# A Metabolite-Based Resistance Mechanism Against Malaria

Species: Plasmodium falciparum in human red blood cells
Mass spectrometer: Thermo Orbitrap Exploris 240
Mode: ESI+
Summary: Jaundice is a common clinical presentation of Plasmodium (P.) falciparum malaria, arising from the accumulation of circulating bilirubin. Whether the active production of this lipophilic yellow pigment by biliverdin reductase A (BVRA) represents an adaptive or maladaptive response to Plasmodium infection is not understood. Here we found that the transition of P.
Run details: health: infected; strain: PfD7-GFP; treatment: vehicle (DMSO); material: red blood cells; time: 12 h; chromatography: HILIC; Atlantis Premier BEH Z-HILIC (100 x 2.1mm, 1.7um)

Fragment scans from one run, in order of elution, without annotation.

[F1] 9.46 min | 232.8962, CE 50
54.9957 ... 1000 | 62.5633 ... 922 |
90.6018 ... 940 | 101.2345 ... 946 |
144.4813 ... 913

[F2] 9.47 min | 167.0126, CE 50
54.9100 ... 310 | 84.9597 ... 1000 |
94.0781 ... 498 | 156.1654 ... 424

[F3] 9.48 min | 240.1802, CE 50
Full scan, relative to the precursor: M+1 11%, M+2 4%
51.3805 ... 735 | 75.5554 ... 1000 |
88.0573 ... 671 | 92.6587 ... 752 |
121.0217 ... 680

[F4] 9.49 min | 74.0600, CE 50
46.0651 ... 1000 | 74.0600 ... 52

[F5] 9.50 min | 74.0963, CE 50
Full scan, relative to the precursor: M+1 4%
46.0651 ... 105 | 74.0964 ... 1000

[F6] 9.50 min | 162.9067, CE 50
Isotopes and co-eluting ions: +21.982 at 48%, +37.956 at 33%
55.6733 ... 948 | 66.5376 ... 925 |
72.6833 ... 951 | 94.6007 ... 1000 |
114.6894 ... 825

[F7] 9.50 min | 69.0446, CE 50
48.7088 ... 124 | 56.8589 ... 117 |
57.0115 ... 104 | 61.5867 ... 135 |
69.0446 ... 1000

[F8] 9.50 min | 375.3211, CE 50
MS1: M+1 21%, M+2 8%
52.6535 ... 1000 | 125.8095 ... 923

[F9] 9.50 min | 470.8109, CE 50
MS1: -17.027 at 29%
69.0984 ... 1000 | 77.3749 ... 922 |
114.5613 ... 929 | 221.6143 ... 882

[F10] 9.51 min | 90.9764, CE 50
42.0948 ... 771 | 56.7055 ... 1000

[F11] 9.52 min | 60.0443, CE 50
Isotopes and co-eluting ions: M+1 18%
42.0337 ... 17 | 43.0178 ... 351 |
60.0443 ... 1000

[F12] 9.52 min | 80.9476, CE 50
53.7991 ... 1000

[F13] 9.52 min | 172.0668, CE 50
60.0566 ... 522 | 77.0276 ... 1000 |
102.9168 ... 305 | 109.1013 ... 353 |
126.1017 ... 380 | 131.1034 ... 396

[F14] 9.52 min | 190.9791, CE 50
43.1910 ... 813 | 113.5803 ... 793 |
122.9669 ... 846 | 138.4293 ... 1000 |
181.7615 ... 875

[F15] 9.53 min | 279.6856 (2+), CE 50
60.0809 ... 45 | 67.0540 ... 43 |
70.0653 ... 142 | 84.0804 ... 188 |
85.7237 ... 33 | 120.0808 ... 163 |
123.5295 ... 43 | 182.2604 ... 34 |
183.1493 ... 133 | 195.1489 ... 45 |
206.1519 ... 351 | 206.6531 ... 50 |
258.7770 ... 31 | 279.6859 ... 1000 |
306.2179 ... 111

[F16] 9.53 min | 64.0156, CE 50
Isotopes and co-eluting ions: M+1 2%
41.3037 ... 1000 | 43.2009 ... 849 |
43.8164 ... 933 | 50.2258 ... 833 |
52.5157 ... 884 | 59.1385 ... 866

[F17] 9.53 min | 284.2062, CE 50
82.9721 ... 417 | 138.9720 ... 328 |
149.8729 ... 392 | 239.1055 ... 1000

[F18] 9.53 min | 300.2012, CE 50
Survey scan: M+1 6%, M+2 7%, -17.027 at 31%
52.6736 ... 738 | 53.9476 ... 751 |
106.8942 ... 1000 | 116.6943 ... 684 |
267.5525 ... 675

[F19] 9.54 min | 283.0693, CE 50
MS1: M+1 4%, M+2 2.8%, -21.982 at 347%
138.8857 ... 92 | 152.0383 ... 88 |
239.1057 ... 1000 | 283.0706 ... 987

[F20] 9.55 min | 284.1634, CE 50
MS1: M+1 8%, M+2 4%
91.0724 ... 134 | 131.1176 ... 131 |
239.1053 ... 1000 | 240.1080 ... 325

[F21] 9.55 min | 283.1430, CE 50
88.0756 ... 54 | 131.1180 ... 68 |
239.1060 ... 1000 | 239.1368 ... 50

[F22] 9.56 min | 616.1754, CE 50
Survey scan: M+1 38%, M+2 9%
118.9699 ... 96 | 122.0450 ... 99 |
136.0075 ... 80 | 227.0719 ... 93 |
296.8298 ... 88 | 464.4608 ... 102 |
482.1205 ... 151 | 483.1255 ... 168 |
497.1414 ... 587 | 498.1473 ... 908 |
557.1641 ... 886 | 612.9215 ... 95 |
616.1754 ... 1000

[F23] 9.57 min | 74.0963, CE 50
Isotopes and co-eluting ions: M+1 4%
46.0650 ... 111 | 74.0963 ... 1000

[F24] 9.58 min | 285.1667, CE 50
51.9219 ... 222 | 131.1190 ... 221 |
162.8495 ... 230 | 239.1077 ... 277 |
240.1090 ... 899 | 241.1034 ... 1000

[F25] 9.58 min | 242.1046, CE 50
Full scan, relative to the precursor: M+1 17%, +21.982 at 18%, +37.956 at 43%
70.0650 ... 111 | 71.0686 ... 71 |
88.0760 ... 111 | 89.0792 ... 61 |
132.1214 ... 100 | 225.0753 ... 57 |
242.1050 ... 1000

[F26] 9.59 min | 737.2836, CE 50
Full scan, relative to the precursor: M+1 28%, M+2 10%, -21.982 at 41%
261.0878 ... 1000

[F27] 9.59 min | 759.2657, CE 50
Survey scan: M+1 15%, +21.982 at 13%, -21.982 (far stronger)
261.0875 ... 100 | 283.0698 ... 1000

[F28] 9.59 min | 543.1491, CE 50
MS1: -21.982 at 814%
62.0669 ... 229 | 115.1392 ... 236 |
158.8309 ... 283 | 166.2123 ... 240 |
256.1361 ... 250 | 261.0873 ... 380 |
283.0708 ... 1000 | 305.0157 ... 880

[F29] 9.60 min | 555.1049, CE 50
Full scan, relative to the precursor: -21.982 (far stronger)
317.0076 ... 1000 | 317.0493 ... 110 |
410.9027 ... 83 | 484.4582 ... 80

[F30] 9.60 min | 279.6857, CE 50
57.0620 ... 296 | 58.0651 ... 671 |
84.0808 ... 896 | 120.0808 ... 331 |
183.1494 ... 520 | 206.1523 ... 1000

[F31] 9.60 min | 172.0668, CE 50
60.0565 ... 527 | 67.0544 ... 127 |
77.0273 ... 1000 | 78.0365 ... 205 |
107.0652 ... 191 | 133.9842 ... 97 |
154.0439 ... 135

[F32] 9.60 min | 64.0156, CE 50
42.9575 ... 1000 | 44.8287 ... 800 |
45.9777 ... 983

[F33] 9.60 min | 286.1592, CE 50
76.5371 ... 371 | 102.2595 ... 313 |
124.3172 ... 298 | 228.4379 ... 408 |
241.1041 ... 1000

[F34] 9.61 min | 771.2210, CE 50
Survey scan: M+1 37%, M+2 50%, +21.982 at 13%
293.0096 ... 61 | 295.0254 ... 1000 |
336.0523 ... 54 | 533.1241 ... 217

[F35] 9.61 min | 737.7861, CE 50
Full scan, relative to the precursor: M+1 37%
157.1334 ... 46 | 261.0877 ... 1000 |
262.0903 ... 64

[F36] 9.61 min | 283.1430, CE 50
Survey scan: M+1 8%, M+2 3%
93.5512 ... 194 | 94.3199 ... 158 |
145.0536 ... 181 | 240.1098 ... 968 |
241.1026 ... 1000

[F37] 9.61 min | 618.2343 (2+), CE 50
162.6507 ... 254 | 176.9665 ... 272 |
178.3233 ... 266 | 242.9192 ... 262 |
261.0871 ... 1000 | 728.4481 ... 262

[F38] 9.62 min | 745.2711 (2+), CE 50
176.4979 ... 199 | 261.0871 ... 1000 |
277.0609 ... 372 | 507.1711 ... 205 |
575.0497 ... 174 | 991.8411 ... 194

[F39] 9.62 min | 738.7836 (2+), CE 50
157.1334 ... 41 | 261.0879 ... 1000 |
262.0908 ... 344 | 263.0847 ... 149

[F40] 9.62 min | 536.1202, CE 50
297.0238 ... 268 | 298.0242 ... 100 |
299.0171 ... 1000 | 299.0546 ... 59 |
306.3317 ... 43 | 340.0455 ... 59

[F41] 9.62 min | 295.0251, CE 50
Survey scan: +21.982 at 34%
125.1415 ... 74 | 176.9695 ... 70 |
234.9684 ... 144 | 248.0991 ... 72 |
295.0252 ... 1000

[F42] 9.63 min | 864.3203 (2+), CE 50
182.5869 ... 92 | 203.7523 ... 70 |
210.0833 ... 76 | 261.0876 ... 1000 |
277.0619 ... 747 | 499.1853 ... 198 |
529.5425 ... 85 | 797.1732 ... 87 |
1054.3436 ... 98 | 1061.7733 ... 99

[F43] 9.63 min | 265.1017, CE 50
56.1366 ... 72 | 58.1594 ... 74 |
85.3372 ... 72 | 100.8428 ... 78 |
101.3508 ... 95 | 114.0723 ... 113 |
149.2486 ... 72 | 155.7202 ... 74 |
247.0914 ... 1000

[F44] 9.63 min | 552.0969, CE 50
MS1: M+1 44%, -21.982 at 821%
99.9080 ... 723 | 101.1396 ... 721 |
124.0632 ... 705 | 133.1188 ... 694 |
188.8413 ... 818 | 315.0084 ... 835 |
332.0094 ... 1000

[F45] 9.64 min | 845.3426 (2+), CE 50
199.2796 ... 130 | 199.3025 ... 109 |
206.1105 ... 126 | 239.1060 ... 1000 |
261.0886 ... 675

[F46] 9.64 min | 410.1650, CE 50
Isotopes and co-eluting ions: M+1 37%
63.9251 ... 225 | 77.0275 ... 230 |
90.8623 ... 208 | 239.1064 ... 1000

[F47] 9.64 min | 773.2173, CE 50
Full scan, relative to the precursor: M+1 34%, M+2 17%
255.8773 ... 80 | 295.0275 ... 225 |
296.0247 ... 317 | 297.0206 ... 1000 |
298.0212 ... 823 | 349.0837 ... 86 |
535.1205 ... 172 | 536.1210 ... 435

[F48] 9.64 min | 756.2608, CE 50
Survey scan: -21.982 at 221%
119.9380 ... 532 | 140.1575 ... 495 |
177.8034 ... 535 | 277.0600 ... 1000 |
279.0592 ... 662 | 461.0050 ... 511 |
516.6139 ... 588

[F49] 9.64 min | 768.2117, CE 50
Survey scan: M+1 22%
97.8972 ... 137 | 157.1335 ... 263 |
251.9843 ... 175 | 262.0072 ... 576 |
292.0278 ... 1000 | 293.0261 ... 374 |
326.6824 ... 130 | 344.3335 ... 127 |
426.2078 ... 161 | 448.1448 ... 300 |
496.9484 ... 121 | 499.0897 ... 159 |
528.9178 ... 155 | 530.1235 ... 632

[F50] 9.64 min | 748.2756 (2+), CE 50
228.4147 ... 727 | 248.9841 ... 675 |
266.4683 ... 553 | 283.0722 ... 1000 |
469.2871 ... 650

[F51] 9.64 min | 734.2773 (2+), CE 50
171.4070 ... 75 | 213.5072 ... 79 |
239.1055 ... 1000 | 240.1106 ... 106 |
277.0525 ... 805 | 278.0592 ... 90 |
295.0631 ... 129 | 319.1480 ... 80 |
327.8128 ... 77 | 515.1513 ... 744 |
516.1544 ... 153 | 1045.0035 ... 85

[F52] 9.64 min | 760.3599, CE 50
239.1058 ... 1000 | 283.0702 ... 836 |
284.0746 ... 294 | 583.2021 ... 211

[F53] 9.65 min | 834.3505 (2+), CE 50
195.9950 ... 42 | 239.1061 ... 1000 |
261.1218 ... 45 | 410.5901 ... 49 |
1238.9697 ... 47 | 1247.7483 ... 47

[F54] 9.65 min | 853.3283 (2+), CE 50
190.2859 ... 47 | 239.1064 ... 1000 |
277.0605 ... 571 | 390.3854 ... 55 |
430.8626 ... 60 | 430.9362 ... 48 |
515.1566 ... 125 | 980.3831 ... 60

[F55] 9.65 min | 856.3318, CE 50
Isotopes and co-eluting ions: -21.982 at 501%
94.0611 ... 301 | 217.8457 ... 269 |
239.1052 ... 393 | 261.0879 ... 1000 |
493.5076 ... 266

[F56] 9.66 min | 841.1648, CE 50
94.4015 ... 1000 | 98.5613 ... 905 |
156.6708 ... 827 | 192.2799 ... 900 |
219.0278 ... 916

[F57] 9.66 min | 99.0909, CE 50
72.2098 ... 793 | 91.5375 ... 825 |
94.3812 ... 1000

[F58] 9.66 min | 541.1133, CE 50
80.0281 ... 68 | 128.0952 ... 87 |
272.9714 ... 79 | 303.0159 ... 1000 |
541.1135 ... 130

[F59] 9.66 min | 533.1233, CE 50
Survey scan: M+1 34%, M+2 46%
293.0099 ... 56 | 295.0254 ... 1000 |
336.0518 ... 56 | 533.1243 ... 40

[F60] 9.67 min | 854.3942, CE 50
131.1179 ... 124 | 152.0376 ... 86 |
239.1058 ... 1000 | 240.1106 ... 153 |
277.0604 ... 519 | 298.6738 ... 68 |
497.1403 ... 82 | 498.1513 ... 149 |
525.3711 ... 64 | 557.1643 ... 189 |
616.1747 ... 301

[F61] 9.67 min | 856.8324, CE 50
90.4714 ... 318 | 94.2602 ... 288 |
198.5672 ... 291 | 261.0885 ... 1000 |
333.8563 ... 292 | 368.3455 ... 400

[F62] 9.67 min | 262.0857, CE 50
106.1414 ... 327 | 127.9174 ... 378 |
158.1377 ... 1000 | 238.8289 ... 370

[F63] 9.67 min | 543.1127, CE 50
68.9919 ... 135 | 128.0950 ... 172 |
129.9871 ... 121 | 303.0052 ... 124 |
305.0154 ... 1000 | 543.1136 ... 134

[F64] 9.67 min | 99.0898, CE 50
52.8265 ... 1000 | 56.6407 ... 750

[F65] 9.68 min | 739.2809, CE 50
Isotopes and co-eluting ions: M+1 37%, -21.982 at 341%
157.1337 ... 56 | 261.0876 ... 1000 |
262.0900 ... 179 | 263.0842 ... 413

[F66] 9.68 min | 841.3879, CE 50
94.0226 ... 968 | 136.8992 ... 805 |
233.7829 ... 826 | 318.1591 ... 984 |
341.1721 ... 871 | 383.1228 ... 943 |
470.7833 ... 889 | 585.4854 ... 1000

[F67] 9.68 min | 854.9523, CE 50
92.0781 ... 111 | 119.1221 ... 115 |
131.1178 ... 161 | 170.9555 ... 120 |
239.1058 ... 1000 | 240.1086 ... 230 |
277.0602 ... 440 | 278.0651 ... 128 |
279.0588 ... 162 | 558.1676 ... 185 |
650.2230 ... 110

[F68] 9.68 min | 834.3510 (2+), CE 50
180.3427 ... 101 | 187.3272 ... 100 |
190.9833 ... 108 | 210.7282 ... 103 |
239.1066 ... 1000 | 240.1086 ... 182 |
241.1023 ... 231 | 541.5466 ... 100 |
729.7214 ... 101 | 1035.7805 ... 99 |
1328.5964 ... 109

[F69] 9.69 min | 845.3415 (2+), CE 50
171.1110 ... 216 | 178.1447 ... 205 |
239.1058 ... 1000 | 261.0875 ... 572 |
288.9409 ... 193 | 561.3624 ... 176

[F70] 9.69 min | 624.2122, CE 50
112.8773 ... 555 | 191.9280 ... 629 |
233.7738 ... 713 | 239.1057 ... 1000 |
351.0726 ... 617 | 387.3489 ... 698

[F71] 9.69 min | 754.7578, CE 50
236.1973 ... 72 | 257.2090 ... 76 |
277.0614 ... 1000 | 278.0633 ... 255 |
279.0603 ... 264 | 406.7194 ... 70

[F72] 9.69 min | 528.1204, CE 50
57.0379 ... 388 | 57.0418 ... 418 |
85.8752 ... 337 | 260.0108 ... 1000 |
291.0321 ... 610

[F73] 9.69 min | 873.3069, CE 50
135.4115 ... 424 | 246.6889 ... 421 |
246.7368 ... 433 | 277.0614 ... 1000 |
626.4023 ... 441

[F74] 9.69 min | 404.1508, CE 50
74.0238 ... 133 | 131.1181 ... 167 |
166.0532 ... 115 | 239.1056 ... 1000
